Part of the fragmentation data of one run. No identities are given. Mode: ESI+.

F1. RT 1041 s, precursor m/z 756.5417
316.2805:100 509.4330:22 256.2592:20 317.2876:11 491.4173:10 510.4235:9 527.4473:7 467.2789:6 448.3055:5 528.4487:5 492.4247:4 430.2879:4 470.2871:3 545.4621:3 311.1423:3 355.2688:2 257.2579:2 424.3035:2 471.3079:2 315.2900:2

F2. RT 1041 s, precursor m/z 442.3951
427.2809:100 409.2711:66 424.3774:62 426.3904:28 391.2587:24 399.2802:21 406.3743:20 425.3828:15 380.3599:14 105.0644:9 422.3470:9 381.3445:8 121.0680:8 440.3459:8 407.3554:7 428.2828:7 408.3780:7 315.2199:7 394.3703:7 405.2694:7 149.0938:6 129.0601:5

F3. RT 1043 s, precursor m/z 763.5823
316.2827:100 317.2843:23 256.2619:18 257.2659:6 318.2862:3

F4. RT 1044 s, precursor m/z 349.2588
91.0436:100 269.1845:62 107.0512:52 347.1623:52 284.2111:49 105.0241:48 334.1870:48 96.0869:47 289.1913:47 333.1497:46 301.1606:45 257.1467:42 109.1024:41 108.0432:38 313.1799:38 110.0574:37 285.2107:36 323.0379:34 121.0910:34 287.0422:34 271.1909:33 267.1606:32

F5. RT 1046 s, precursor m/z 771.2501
771.2475:100 271.0221:10 277.1114:7 348.1927:7 365.2111:7 418.1966:6 328.0716:4 316.2762:4 272.0196:4 294.1561:4 430.1642:3 321.1816:3 501.2326:3 769.3591:3 366.2118:3 470.2835:3 448.2947:3 471.2888:3 467.2772:2 308.1682:2 342.0909:2 324.1777:2

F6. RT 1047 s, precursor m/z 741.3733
741.3700:100 391.1272:19 365.1110:10 405.1408:9 353.1049:8 552.3167:8 392.1234:7 723.3935:7 424.3022:6 316.2851:6 705.3541:6 301.2096:5 379.1257:5 105.0606:5 706.3537:5 353.2198:4 426.3305:4 687.3621:4 355.2697:4 407.1628:4 445.2049:4 724.2941:4

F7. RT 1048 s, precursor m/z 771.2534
771.2537:100 271.0234:14 418.2014:9 348.1969:6 328.0794:6 277.1129:5 294.1517:4 282.1854:4 365.2272:4 501.2260:3 321.1930:3 419.2109:2 272.0179:2 304.1649:2 366.2145:2 322.2009:2 316.2826:2 349.1919:2 635.2303:1 342.1010:1 483.1994:1 330.0774:1

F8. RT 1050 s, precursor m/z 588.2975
457.3140:100 355.2502:65 321.1544:54 372.2595:51 553.3204:48 586.2663:47 555.3262:46 349.1174:44 384.1311:43 409.0863:43 414.1613:42 276.0969:41 332.1519:41 573.2944:40 105.0658:38 551.3179:38 458.2013:38 498.2816:37 433.3220:37 551.4932:37 569.2790:37 280.1080:36

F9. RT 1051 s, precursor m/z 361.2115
144.0802:100 117.0641:30 105.0261:12 317.1325:11 256.0875:11 91.0462:9 297.1370:9 105.0720:9 99.0394:8 325.1624:8 103.0445:8 315.1449:7 145.0712:7 327.1689:7 143.0850:7 277.2121:7 344.2169:7 243.1226:7 328.1798:7 307.2320:6 279.1116:6 129.0485:5

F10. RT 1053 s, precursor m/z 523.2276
445.1783:100 371.2576:97 468.3329:93 353.2356:83 443.1699:76 521.2869:70 91.0449:67 469.3353:64 360.2122:63 275.1284:60 491.2531:60 368.1908:59 355.2798:57 287.1075:57 394.1470:57 503.2586:57 455.1812:55 489.2733:55 317.2246:54 387.1277:54 338.2616:53 310.2118:52

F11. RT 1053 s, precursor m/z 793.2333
793.2386:100 387.1936:72 606.5393:45 388.1905:35 389.2025:22 329.2365:21 595.2662:21 604.5170:20 401.2069:20 351.2079:20 317.1083:20 367.1767:19 424.3152:18 371.1333:18 371.2905:18 383.1742:17 607.5331:17 260.0863:16 347.1287:16 468.3530:16 605.5826:15 467.8375:15

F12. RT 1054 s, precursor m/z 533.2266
415.1828:100 380.3264:83 515.2102:47 416.1860:42 381.3249:33 91.0523:29 397.1739:29 517.2213:22 257.1165:19 498.2812:17 531.2791:16 516.2962:14 317.1138:12 516.2092:12 419.1221:11 339.1372:11 530.3681:11 359.1416:10 398.1716:10 518.2147:10 314.1024:10 328.1354:10

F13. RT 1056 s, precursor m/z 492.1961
317.1322:100 355.1351:42 353.2455:34 477.2983:34 355.2316:31 256.0930:31 366.1950:29 319.1331:26 320.1398:25 142.0712:23 315.1711:23 130.0595:23 280.1011:22 345.1863:22 473.3116:21 356.1498:21 293.1943:21 318.1384:21 300.1466:20 103.0536:20 273.1427:20 349.1893:19

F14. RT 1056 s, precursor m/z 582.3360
355.2581:100 373.2700:71 374.2891:35 303.1144:33 337.2509:32 372.1499:30 118.0824:28 408.2172:27 356.2497:26 371.2521:25 565.2362:24 544.2849:22 338.2564:22 453.3419:21 106.0709:21 309.1355:21 471.3301:21 436.2448:20 545.2818:20 445.2418:20 563.3042:20 317.0692:20

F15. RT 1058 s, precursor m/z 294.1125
91.0480:100 130.0634:77 118.0612:42 261.0911:27 103.0480:22 268.0591:15 92.0528:11 250.0407:8 119.0624:7 131.0663:5 115.0494:5 158.0695:4 292.1588:4 135.1103:4 102.0407:4 116.0481:3 106.0569:3 89.0334:3 139.1141:3 260.1182:3 278.0743:3 105.0601:3

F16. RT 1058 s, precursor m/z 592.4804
592.4771:100 430.4213:88 431.4298:31 412.4069:30 413.4066:10 394.4030:10 432.4218:6 395.4050:4 590.2847:3 96.0770:3 105.0650:3 538.4418:3 575.4754:3 539.3525:3 355.2558:3 376.4009:3 419.1795:3 457.3214:3 589.3526:3 345.1397:3 577.3544:3 574.4534:3

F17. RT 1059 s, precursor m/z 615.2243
440.1564:100 599.3074:35 441.1519:21 426.1436:15 613.2048:15 371.2480:9 394.1632:9 336.1449:9 442.2474:7 385.2707:7 348.1432:6 424.2409:6 334.1245:6 581.2943:6 324.1838:5 455.2929:5 595.3625:5 600.2637:5 361.1175:5 386.2903:4 332.1310:4 301.0772:4

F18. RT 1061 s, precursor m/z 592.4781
430.4211:100 592.4742:99 412.4127:38 431.4236:26 394.3978:18 413.4183:11 432.4159:5 574.4702:4 395.4044:3 472.4252:3 376.3969:3 350.1931:3 364.3922:2 457.3496:2 295.1239:2 371.2474:2 590.4068:2 557.4331:2 111.0732:2

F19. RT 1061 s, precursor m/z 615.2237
440.1562:100 599.3112:37 441.1735:26 615.2288:22 613.1983:20 581.3350:13 350.1639:12 600.3223:12 563.3677:11 426.1229:11 424.2547:10 389.2655:8 376.1373:8 334.1388:8 303.1093:8 582.3191:6 406.2396:6 415.2466:6 442.2325:6 317.1235:6 467.2241:5 395.1530:5

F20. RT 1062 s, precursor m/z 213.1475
122.0821:100 121.0727:96 107.0555:29 95.0588:18 96.0656:16 115.0536:15 98.0565:12 97.0628:8 91.0504:8 94.0593:7 123.0802:6 116.0483:5 135.0928:5 140.0652:4 193.0745:4 117.0498:3 92.0488:3 139.0999:3 105.0563:3 166.0591:3 169.0645:3 108.0554:2

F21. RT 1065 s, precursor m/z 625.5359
535.4836:100 536.4868:51 109.0978:22 107.0828:21 95.0826:17 553.4984:15 517.4815:14 341.3118:12 121.0961:12 453.4058:10 123.1120:8 537.4941:7 385.3472:7 105.0683:7 119.0843:7 327.3052:6 317.2772:6 343.3093:6 411.3573:6 275.2385:6 315.2813:6 273.2522:6

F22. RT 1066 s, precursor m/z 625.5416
535.4858:100 536.4872:35 109.0990:24 95.0787:17 107.0818:15 121.0997:13 517.4714:13 553.4918:12 341.3186:9 385.3478:9 123.1133:8 453.4097:8 537.5005:7 105.0675:7 409.3765:7 119.0821:7 411.3704:7 343.2992:6 327.3006:6 133.0974:5 273.2519:5 518.4706:5

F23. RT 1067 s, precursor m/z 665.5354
665.5321:100 610.2725:8 537.2493:7 595.2538:3 596.2658:3 355.2586:2 551.2896:2 536.2391:2 647.5183:2 663.3664:2 373.2542:2 609.2767:2 352.2156:2 464.2020:2 404.2340:1 504.0880:1 305.1042:1 633.3157:1 315.1207:1 617.2208:1 279.0487:1 339.1486:1

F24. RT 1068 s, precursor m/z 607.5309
605.2596:100 415.1555:72 371.2354:61 107.0817:58 535.5235:57 553.2875:57 393.3643:45 401.1920:43 326.1274:43 433.1881:42 588.3943:42 479.2353:41 373.2762:40 399.1437:39 459.1644:39 429.1528:38 591.2361:37 144.0702:36 432.1889:36 434.1981:36 258.1218:35 453.1532:34

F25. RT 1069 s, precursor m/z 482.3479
429.3003:100 430.3006:28 482.3442:28 411.2863:10 428.3147:9 431.3042:8 383.2912:5 413.3063:4 105.0661:3 365.2814:3 412.2918:3 393.2774:2 447.3082:2

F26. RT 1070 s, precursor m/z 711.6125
603.5461:100 604.5520:52 621.5560:37 109.0996:22 622.5649:19 121.0992:13 585.5335:13 107.0817:12 95.0816:11 521.4680:10 605.5465:10 409.3782:7 341.3144:7 343.2957:7 640.5715:6 105.0649:6 123.1118:6 639.5622:5 453.3913:5 113.0933:5 385.3457:5 411.3606:5

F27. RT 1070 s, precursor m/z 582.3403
564.3362:100 355.2597:80 565.3323:59 373.2656:49 337.2500:42 146.0601:24 356.2650:20 338.2542:10 546.2953:9 381.1685:9 580.2833:8 297.1831:8 107.0805:7 174.0619:7 374.2663:7 267.1983:7 319.2351:6 566.3336:6 132.0473:6 547.3012:6 371.2406:6 121.0929:5

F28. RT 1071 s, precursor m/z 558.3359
371.2580:100 372.2578:35 355.2644:33 353.2421:30 373.2735:24 356.2604:10 389.2698:7 374.2714:6 335.2339:6 354.2452:6 105.0649:4 555.3707:3 107.0786:3 556.3914:3 95.0776:3 311.2008:3 390.2786:2 540.2782:2 305.1132:2 313.2232:2

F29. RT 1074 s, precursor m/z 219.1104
115.0513:100 117.0669:65 91.0494:60 130.0661:28 111.0326:23 100.0216:21 128.0698:20 105.0604:19 140.0639:13 115.1421:9

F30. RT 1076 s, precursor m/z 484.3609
413.3055:100 429.2977:92 431.3128:64 430.3027:38 414.3092:26 482.3394:24 432.3067:18 380.3258:15 107.0810:12 105.0680:11 411.2942:9 412.2909:7 367.2859:5 447.3044:4 433.3127:4 383.2881:4 415.2898:4 381.3157:4 119.0769:4 469.2714:3 263.1119:3 368.2868:3

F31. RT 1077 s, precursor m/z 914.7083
525.3273:100 353.2426:92 495.3305:87 526.3264:79 371.2661:76 424.2874:57 335.2454:42 354.2373:39 490.3237:32 313.2720:31 408.4307:30 356.1209:29 439.2556:29 405.1651:28 302.1992:28 435.1562:27 495.4968:26 527.3273:26 808.6393:26 431.3040:25 547.3628:24 452.2515:23

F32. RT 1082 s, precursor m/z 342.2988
342.2991:100 282.2770:97 283.2799:23 291.2033:3

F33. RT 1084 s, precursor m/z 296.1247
103.0515:100 107.0411:85 280.1395:79 91.0485:76 279.1519:75 105.0393:73 119.0900:66 262.0884:64 116.0476:55 278.0904:55 109.1347:54 135.1066:52 247.1051:52 281.1383:51 294.1073:51 219.0985:45 106.1160:39 254.0963:34 266.1684:31 263.1089:28 117.0613:21 293.7828:18

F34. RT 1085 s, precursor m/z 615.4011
579.3741:100 580.3798:48 335.2350:47 615.3924:35 561.3740:22 353.2485:22 562.3661:16 336.2366:15 597.3738:13 317.2281:9 613.3364:8 581.3823:8 598.3930:8 440.1561:6 342.2929:6 355.2628:5 427.2045:5 294.1844:4 271.1263:4 318.2231:4 361.2355:4 442.2215:4

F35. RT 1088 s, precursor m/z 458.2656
423.2278:100 387.2055:44 425.2239:29 405.2183:27 424.2321:26 389.2057:11 388.2089:9 407.2199:9 406.2293:9 105.0674:8 426.2372:7 281.1362:5 329.1363:5 119.0811:5 369.2059:4 458.2649:4 442.2569:4 370.1967:4 363.2061:4 345.2040:3 377.2161:2 408.2112:2

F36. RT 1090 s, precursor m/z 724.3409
431.1885:100 345.1539:100 724.3303:62 517.2197:60 621.2770:45 603.2578:42 535.2556:33 305.1680:32 357.2772:32 346.1536:32 707.2974:26 432.1849:25 449.2095:21 327.1347:19 363.1640:19 622.2939:19 689.2934:18 536.2282:16 518.2335:16 708.3394:15 300.2157:14 342.2906:13

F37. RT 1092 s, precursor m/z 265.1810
105.0659:100 117.0574:45 108.0780:41 121.0893:40 129.0713:36 263.0829:34 109.0997:29 222.2284:29 95.0891:27 135.0719:26 145.0738:25 149.1602:22 150.1182:17 106.0622:16 150.9313:12 103.0429:8 141.0755:4

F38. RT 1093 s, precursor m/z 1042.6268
1042.6240:100 371.2542:11 375.2003:10 381.2291:10 424.2735:8 361.1800:8 355.2410:8 353.2497:7 551.3497:7 452.2800:7 432.2357:6 454.3009:6 470.2996:6 399.2557:6 456.2440:6 429.2722:6 572.2974:6 573.3427:6 269.0993:5 600.3741:5 300.1814:5 403.2271:5

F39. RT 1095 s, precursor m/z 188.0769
115.0462:100 117.0517:46 106.0603:27 118.0596:24 128.0504:23 97.0071:20 146.0592:20 116.0759:19 140.0509:16 107.0547:15 132.0119:8 130.0901:7

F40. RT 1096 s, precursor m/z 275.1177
116.0470:100 275.1144:42 144.0447:37 103.0519:25 130.0577:12 89.0272:12 105.0650:9 117.0560:7 104.0577:7 90.0246:4 145.0583:4 92.0486:4 146.0737:3 261.1278:3 120.0281:3 109.0887:2 106.0648:2 115.0580:2 144.1870:2

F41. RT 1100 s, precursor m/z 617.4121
563.3791:100 564.3877:47 581.3958:19 565.3904:9 582.3936:7 599.4135:7 485.2296:6 406.2319:5 337.2425:5 615.3482:4 394.2300:4 600.4001:3 160.0723:3 105.0684:3 521.3305:3 453.2721:3 107.0805:3 424.2417:3 583.3862:2 373.2581:2 430.2726:2 338.2463:2

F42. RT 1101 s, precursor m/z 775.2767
775.2816:100 484.2976:16 411.0672:15 658.2027:13 278.1246:8 485.2877:8 277.1163:7 659.2211:7 314.1337:6 141.1017:5 383.0856:5 347.2202:5 312.1365:5 294.1550:5 412.0575:5 282.0932:4 340.1284:4 660.1931:4 368.1520:4 469.0811:4 386.1926:4 740.3865:4

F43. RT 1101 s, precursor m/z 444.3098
426.2915:100 389.2522:79 442.3769:70 442.2234:54 398.2876:52 355.2645:50 337.2503:47 427.2631:45 328.1450:39 375.2755:36 428.2738:36 344.2586:34 425.2820:33 409.1419:32 381.1536:31 356.2835:30 343.2556:30 429.1870:29 111.0406:29 380.2960:29 371.2610:28 338.2379:28

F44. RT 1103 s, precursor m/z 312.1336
295.0589:100 266.1267:57 312.1301:20 267.1367:15 296.0666:15 298.0530:6 105.0267:5 140.0478:4 293.1784:3 105.0903:2 281.0445:2

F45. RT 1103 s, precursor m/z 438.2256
387.2883:100 369.2668:99 348.2113:98 385.2561:72 403.2438:53 349.2176:41 436.1999:35 355.2433:34 130.0634:30 267.1734:29 330.2081:28 320.2187:28 402.2412:28 107.0863:27 421.2261:27 383.2502:26 386.2349:26 401.2569:26 105.0281:23 404.2616:23 311.2054:22 319.1234:22

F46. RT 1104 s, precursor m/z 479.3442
444.3080:100 445.3119:29 426.3002:21 462.3106:18 355.2600:9 337.2470:9 427.3048:6 398.2960:6 463.3267:4 105.0624:4 446.3105:4 115.0563:3 477.1948:2 298.1043:2 109.0941:2

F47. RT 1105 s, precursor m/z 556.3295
556.3251:100 371.2596:91 353.2471:28 382.3422:25 372.2566:22 150.0567:15 354.2515:8 389.2682:8 383.3288:7 383.2774:6 335.2317:6 355.2538:4 373.2589:4 504.2760:4 523.3229:4 120.0503:3 554.2309:3 540.3015:3 295.1980:3 303.1043:3 385.2285:3 390.2746:3

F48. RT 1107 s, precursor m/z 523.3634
371.2523:100 353.2469:59 468.3439:48 348.0888:35 335.2361:31 372.2668:27 355.2647:27 349.1042:25 521.3155:18 469.3247:17 487.3537:14 105.0599:14 279.1577:13 373.2678:13 452.2809:13 504.3090:12 486.3380:12 107.0829:11 369.2521:11 387.2589:10 354.2551:9 455.3037:9

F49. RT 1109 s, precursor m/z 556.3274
556.3231:100 371.2559:71 150.0538:26 372.2578:20 353.2455:14 355.2566:12 373.2750:5 389.2606:5 383.2476:3 354.2575:3 106.0675:3 120.0431:3 335.2363:2 384.2716:2 554.2697:2 518.3136:2 151.0609:2 119.0812:2 419.2899:2 104.0495:2 356.2701:1 105.0613:1

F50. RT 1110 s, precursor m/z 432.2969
415.2636:100 359.2047:37 416.2676:31 91.0478:13 121.0666:12 105.0692:11 371.2473:10 265.1877:10 133.0819:9 416.4264:7 417.2863:7 331.1714:6 119.0538:6 381.2242:6 337.2412:6 396.1735:6 414.1837:5 315.1803:5 327.2294:5 413.2150:5 412.2243:5 271.1625:5

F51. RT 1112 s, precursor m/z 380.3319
380.3312:100 98.0905:12 364.2960:1 378.3151:1 99.0955:1 365.3042:1 105.0664:1

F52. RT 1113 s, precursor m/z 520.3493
503.3190:100 504.3198:35 520.3469:31 447.2596:14 91.0480:9 121.0625:9 459.2953:8 505.3313:8 105.0731:7 371.2498:6 518.3086:6 415.2683:5 518.2425:5 353.2266:5 265.1806:5 355.2637:4 327.2107:4 344.1641:4 309.1880:4 452.2861:3 109.0600:3 328.1685:3

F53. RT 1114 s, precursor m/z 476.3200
459.2881:100 474.4432:35 460.2893:34 440.2859:34 476.3207:23 458.3208:18 456.4262:16 474.3383:14 420.4102:14 438.4249:13 441.2930:11 105.0768:11 121.0623:10 403.2403:10 461.2963:10 421.4156:9 415.2527:8 423.2892:8 439.4190:8 271.1514:7 428.1165:7 259.0859:7

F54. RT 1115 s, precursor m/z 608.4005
608.3921:100 591.3755:90 592.3705:30 121.0629:8 415.2597:7 606.3970:7 593.3646:7 503.3049:6 309.1982:6 355.2458:5 299.1878:5 265.1521:5 459.2981:4 535.3151:4 310.1945:4 547.3759:4 397.2406:4 380.3482:4 553.3297:4 371.2477:3 103.0564:3 354.2288:3

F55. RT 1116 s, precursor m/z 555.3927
555.3918:100 380.3302:53 381.3341:15 98.0902:8 382.3389:3

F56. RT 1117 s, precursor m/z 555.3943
555.3927:100 380.3310:48 381.3331:14 98.0909:11 382.3372:2

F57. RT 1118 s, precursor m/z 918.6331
452.3068:100 416.2846:75 451.3075:68 354.2530:55 353.2456:46 415.2841:43 453.3091:37 417.2922:37 903.5981:35 469.3321:23 355.2506:23 470.3350:17 468.3273:16 302.2206:10 472.4359:10 433.2892:10 902.5934:10 301.2197:9 473.2865:8 471.2574:7 435.2958:7 336.2356:7

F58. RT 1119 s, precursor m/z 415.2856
415.2835:100 353.2426:87 335.2316:24 397.2719:23 301.2080:23 368.2115:21 386.2470:20 105.0614:20 350.2148:19 302.2178:19 121.0719:17 354.2276:13 259.1518:12 107.0751:12 122.0675:12 271.1745:12 291.1861:11 372.2347:11 399.2347:11 284.1060:10 413.2941:10 285.1628:10

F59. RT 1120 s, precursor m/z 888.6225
452.3115:100 451.2979:78 453.3159:43 415.2845:42 354.2568:41 416.2794:35 353.2516:30 355.2550:27 472.4458:25 417.2885:25 469.3274:23 468.3248:19 387.2760:19 443.2518:19 336.2391:18 439.3197:17 403.2833:17 422.2992:14 440.1704:14 440.2914:13 873.5859:12 442.2231:11

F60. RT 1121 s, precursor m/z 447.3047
355.2617:100 337.2467:24 397.2910:24 373.2061:20 353.2455:20 103.0343:19 309.1791:18 447.3033:18 371.2498:18 432.1598:15 445.2533:14 429.2692:13 91.0467:12 104.0407:11 356.2683:11 415.2755:10 315.1707:9 105.0621:8 119.0852:8 433.1599:8 267.2159:8 351.2532:8

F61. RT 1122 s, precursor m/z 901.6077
438.3143:100 353.2537:78 439.3052:56 451.3153:54 453.2990:52 355.2590:38 452.3033:38 437.2941:36 371.2883:35 440.3140:34 385.2574:33 452.1578:31 367.2502:30 423.2515:30 476.3325:29 415.3180:28 401.1978:28 422.3019:28 437.1655:28 454.2608:27 498.2844:27 403.2892:27

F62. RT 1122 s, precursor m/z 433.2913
257.1067:100 256.1010:96 315.1110:82 415.2736:46 258.1064:39 269.0984:31 353.2487:27 386.1630:27 416.2829:22 316.1083:20 372.1489:19 130.0618:18 371.1628:18 399.2335:16 373.1507:15 91.0483:15 317.0912:14 401.2746:14 417.2495:14 431.1328:12 418.2368:12 299.2104:11

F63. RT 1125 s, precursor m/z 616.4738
599.4305:100 407.3037:35 291.2050:33 117.0932:31 415.2388:27 371.2598:23 614.4830:22 425.3157:21 614.3130:19 309.2262:19 292.1960:19 563.3377:18 286.1272:18 425.1911:18 346.1071:17 514.2922:17 349.2707:16 355.2564:16 601.4573:16 426.1808:15 596.2313:14 601.2302:14

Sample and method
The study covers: Salinispora, Pseudomonas stutzeri, Pseudomonas plecoglossicida, Bacillus velezensis
Mass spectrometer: micrOTOF-Q II
Preparation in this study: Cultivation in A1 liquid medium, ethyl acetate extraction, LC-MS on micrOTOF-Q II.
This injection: extract: ethyl acetate; medium: A1 liquid medium; material: culture extract
Dataset: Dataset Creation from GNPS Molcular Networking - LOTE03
